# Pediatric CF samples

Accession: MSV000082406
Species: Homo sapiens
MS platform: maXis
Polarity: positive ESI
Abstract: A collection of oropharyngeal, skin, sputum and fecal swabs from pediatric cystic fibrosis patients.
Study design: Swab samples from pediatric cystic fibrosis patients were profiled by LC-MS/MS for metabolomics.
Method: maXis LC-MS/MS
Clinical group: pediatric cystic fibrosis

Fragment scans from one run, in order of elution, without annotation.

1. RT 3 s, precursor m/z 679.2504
strong (>30%): 365.134 337.101
medium (5-30%): 366.136 338.106

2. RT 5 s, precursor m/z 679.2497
strong (>30%): 365.134 337.102
medium (5-30%): 366.137 338.107

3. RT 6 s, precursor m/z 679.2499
strong (>30%): 365.134 337.103
medium (5-30%): 367.140 366.137 338.105

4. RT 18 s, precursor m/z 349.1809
strong (>30%): 349.181
medium (5-30%): 203.048
weak (<5%): 347.094 207.046 205.032 204.046 185.038 175.036

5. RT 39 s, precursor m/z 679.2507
strong (>30%): 365.134 337.103
medium (5-30%): 366.139 338.107

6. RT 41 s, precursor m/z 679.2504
strong (>30%): 365.134 337.102
medium (5-30%): 366.137 338.105

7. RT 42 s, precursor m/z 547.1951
strong (>30%): 337.102
medium (5-30%): 338.106 233.075

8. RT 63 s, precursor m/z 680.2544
strong (>30%): 365.134 337.103
medium (5-30%): 366.137 338.106

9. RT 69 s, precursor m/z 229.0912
strong (>30%): 105.029
medium (5-30%): 215.019 211.079 201.094 197.008 193.036 191.069 179.030 175.964 151.071 149.056 147.049 137.026 133.910 127.070 125.123 107.080 106.066 99.072
weak (<5%): 200.058 174.981 174.021 114.999

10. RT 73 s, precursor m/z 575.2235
strong (>30%): 365.134 337.103 261.107
medium (5-30%): 366.136 338.112 262.111 233.090 233.076
weak (<5%): 438.966 367.139 262.035 261.080 141.089

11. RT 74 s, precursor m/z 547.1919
strong (>30%): 337.103
medium (5-30%): 339.112 338.109 233.077

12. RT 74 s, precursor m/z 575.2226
strong (>30%): 365.133 337.101 261.104
medium (5-30%): 464.860 367.145 366.134 338.104 281.043 262.103 233.075
weak (<5%): 426.769 307.100 278.850

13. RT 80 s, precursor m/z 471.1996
strong (>30%): 337.100 261.110
medium (5-30%): 464.841 401.263 364.845 343.158 338.111 335.175 330.005 314.868 311.255 292.988 283.031 265.016 233.075 212.936 157.080 157.061 149.059
weak (<5%): 365.133 357.226 333.250 276.977 275.812

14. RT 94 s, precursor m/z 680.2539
strong (>30%): 365.133 337.102
medium (5-30%): 366.139 338.108

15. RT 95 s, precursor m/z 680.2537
strong (>30%): 365.135 337.102
medium (5-30%): 367.139 366.138 338.103

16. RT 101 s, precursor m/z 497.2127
strong (>30%): 337.103
medium (5-30%): 338.106 323.923 308.986 261.104 183.098 181.079
weak (<5%): 185.072 153.082

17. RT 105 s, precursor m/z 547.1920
strong (>30%): 337.103
medium (5-30%): 339.106 338.103 233.076

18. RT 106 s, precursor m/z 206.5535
strong (>30%): 202.010 197.010 105.030
medium (5-30%): 190.951 184.003 181.036 178.998 169.065 165.988 165.073 165.021 163.020 160.987 159.030 154.927 152.020 146.022 145.017 136.918 136.042 129.039 124.033 116.997 115.049 106.035 84.954 82.010 81.030

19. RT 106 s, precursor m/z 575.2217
strong (>30%): 365.134 337.100 261.106
medium (5-30%): 366.137 338.098 243.096 233.072
weak (<5%): 421.976 408.050 339.111

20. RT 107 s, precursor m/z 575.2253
strong (>30%): 366.139 365.134 337.104 261.105
medium (5-30%): 367.141 341.088 338.118 233.072
weak (<5%): 371.028 344.211 322.981 289.979 234.078 183.095

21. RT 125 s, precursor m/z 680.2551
strong (>30%): 365.133 337.102
medium (5-30%): 366.137 338.105

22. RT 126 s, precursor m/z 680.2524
strong (>30%): 366.138 365.133 337.103
medium (5-30%): 338.104
weak (<5%): 367.140

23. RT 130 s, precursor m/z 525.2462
strong (>30%): 365.134
medium (5-30%): 366.139 337.102 299.014 214.033
weak (<5%): 363.073 338.110 331.019 329.090 320.040 301.010 254.970 147.151

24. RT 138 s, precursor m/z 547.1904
strong (>30%): 337.102
medium (5-30%): 339.111 338.107 233.075

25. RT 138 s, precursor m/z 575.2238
strong (>30%): 366.134 365.134 337.102 261.107
medium (5-30%): 472.102 435.079 405.005 383.072 376.947 357.233 356.901 338.109 337.061 335.244 302.979 289.034 259.095 246.052 233.071
weak (<5%): 515.033 486.126 399.244 399.088 270.940 183.098

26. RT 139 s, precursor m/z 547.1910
strong (>30%): 337.102
medium (5-30%): 338.104 233.073

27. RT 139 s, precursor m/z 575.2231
strong (>30%): 365.136 337.103 261.110
medium (5-30%): 413.114 375.959 367.141 366.137 365.183 365.023 338.107 262.105 244.062 243.096 233.073
weak (<5%): 540.050 407.003 393.055 374.997 364.923 323.921

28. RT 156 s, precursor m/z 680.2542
strong (>30%): 365.133 337.102
medium (5-30%): 366.137 338.108
weak (<5%): 367.141

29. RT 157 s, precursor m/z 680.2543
strong (>30%): 365.135 337.102
medium (5-30%): 366.139 338.105

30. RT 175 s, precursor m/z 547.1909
strong (>30%): 337.103
medium (5-30%): 338.107 233.075

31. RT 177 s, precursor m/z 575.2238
strong (>30%): 365.134 337.102
medium (5-30%): 366.138 338.106 262.111 261.105 233.073
weak (<5%): 511.672 428.072 410.037 341.095 250.065 244.099 229.064 209.116 156.949 136.044 127.041

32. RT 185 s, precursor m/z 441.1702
strong (>30%): 441.172
medium (5-30%): 439.250 438.250 394.195 378.034 369.982 367.004 342.165 279.120 267.097 251.120 247.076 241.137 239.062 233.077 229.070 221.055 204.071 203.075 201.052 185.076 179.064 165.101 163.034 153.039 149.061 140.035 105.029

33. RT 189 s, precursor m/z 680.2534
strong (>30%): 365.134 337.103
medium (5-30%): 366.137 338.106

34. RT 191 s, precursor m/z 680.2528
strong (>30%): 365.134 337.103
medium (5-30%): 366.139 338.104

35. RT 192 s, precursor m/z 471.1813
strong (>30%): 471.185 234.082
medium (5-30%): 441.182 277.110 265.140 261.112 237.091 235.089 233.078 205.088 185.039 151.043 93.064
weak (<5%): 313.124 309.124 308.875 295.215 283.151 283.117 271.037 259.078 258.143 221.190 219.052 158.028 125.024 123.042 108.056

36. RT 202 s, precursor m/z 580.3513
strong (>30%): 337.103 267.155 265.139 207.097
medium (5-30%): 365.133 340.110 339.106 338.106 268.159 267.115 266.141 87.041

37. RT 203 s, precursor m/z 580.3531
strong (>30%): 337.103 267.157 265.137
medium (5-30%): 365.136 338.104 309.125 267.121 265.101 263.071 261.098 207.095
weak (<5%): 366.139 269.161 249.076 237.103 233.074 175.091 167.065

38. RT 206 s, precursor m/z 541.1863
strong (>30%): 541.188 539.268
medium (5-30%): 539.171 482.176 481.272 481.166 480.193 479.182 397.147 365.130 363.137 338.101 337.102 329.085 325.203 309.131 295.115 285.088 283.161 267.156 267.081 234.082 196.104 195.102 185.040 181.047 151.031 149.055

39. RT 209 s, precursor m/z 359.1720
strong (>30%): 163.070 105.028
medium (5-30%): 255.032 217.068 181.043 106.034
weak (<5%): 247.087 175.072 153.049 140.041

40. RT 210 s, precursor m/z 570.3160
strong (>30%): 570.319 249.109
medium (5-30%): 250.111 233.115 187.070 181.048
weak (<5%): 552.234 338.113 149.057

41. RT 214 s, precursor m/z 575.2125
strong (>30%): 575.209
medium (5-30%): 365.135 338.104 337.105 329.124 267.156 261.104 249.110 227.159 149.057
weak (<5%): 527.288 496.152 477.135 462.056 397.122 366.139 325.132 283.076 269.190 268.159 265.130 265.099 262.108 250.115 228.167 181.049 159.066 133.083

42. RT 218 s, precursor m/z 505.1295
strong (>30%): 505.135 267.153 181.049
medium (5-30%): 474.106 463.657 395.060 389.080 337.104 301.127 295.117 294.114 293.131 291.040 281.033 275.079 273.039 272.145 268.160 265.109 262.086 261.103 244.992 209.093 208.022 199.058 163.088 162.024 155.068

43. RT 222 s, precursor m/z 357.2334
strong (>30%): 215.016 163.072 133.081 105.029
medium (5-30%): 355.274 295.149 284.127 271.085 270.085 256.045 251.075 240.100 238.034 237.022 225.069 207.046 199.040 197.005 189.092 181.048 178.999 177.111 177.021 172.097 149.055 149.020 105.058 102.062

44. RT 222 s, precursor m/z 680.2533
strong (>30%): 365.134 337.103
medium (5-30%): 366.136 338.104

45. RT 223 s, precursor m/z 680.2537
strong (>30%): 365.134 337.102
medium (5-30%): 366.136 338.104

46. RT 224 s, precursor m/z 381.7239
strong (>30%): 233.066 177.109 133.083
medium (5-30%): 379.207 375.184 356.108 355.102 335.186 285.127 284.126 277.095 269.082 262.118 251.073 250.156 241.103 239.155 239.080 221.135 220.065 215.025 171.063 160.075 149.058 144.073 134.087 105.027 89.055

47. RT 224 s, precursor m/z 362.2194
strong (>30%): 163.072 105.029
medium (5-30%): 360.174 181.045 177.106 164.077 133.080 106.034 89.055
weak (<5%): 225.059 215.053 210.064 181.116

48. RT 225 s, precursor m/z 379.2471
strong (>30%): 359.679 321.127 240.084 222.072 221.129 215.021 207.057 205.085 197.008 181.046 177.107 163.032 152.055 133.081 105.030 89.054
medium (5-30%): 377.199 377.159 359.184 319.148 282.106 238.074 233.068 216.061 197.042 195.096 149.038 149.016

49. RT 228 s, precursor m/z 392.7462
strong (>30%): 281.119 133.083
medium (5-30%): 391.190 384.231 349.075 337.101 285.114 282.126 257.142 257.112 241.061 239.069 229.071 223.080 223.063 210.108 193.158 188.100 181.048 175.065 161.093 159.090 151.068 151.033 144.062 140.044 109.027 89.054

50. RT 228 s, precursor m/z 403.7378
strong (>30%): 383.162 381.690 368.117 319.088 315.083 293.075 277.091 223.107 177.109 167.065 133.082 89.057
medium (5-30%): 356.122 353.100 344.135 343.108 321.116 280.111 279.096 264.075 262.088 249.098 233.088 220.083 219.104 193.079 190.963 177.047

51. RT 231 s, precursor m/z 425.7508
strong (>30%): 177.107 133.082 89.056
medium (5-30%): 393.207 391.202 381.186 324.017 303.139 287.143 283.171 261.825 253.074 239.144 231.121 225.149 221.137 218.099 217.104 215.054 180.985 178.114 167.065 166.083 153.088 144.072 134.088 124.073 117.085
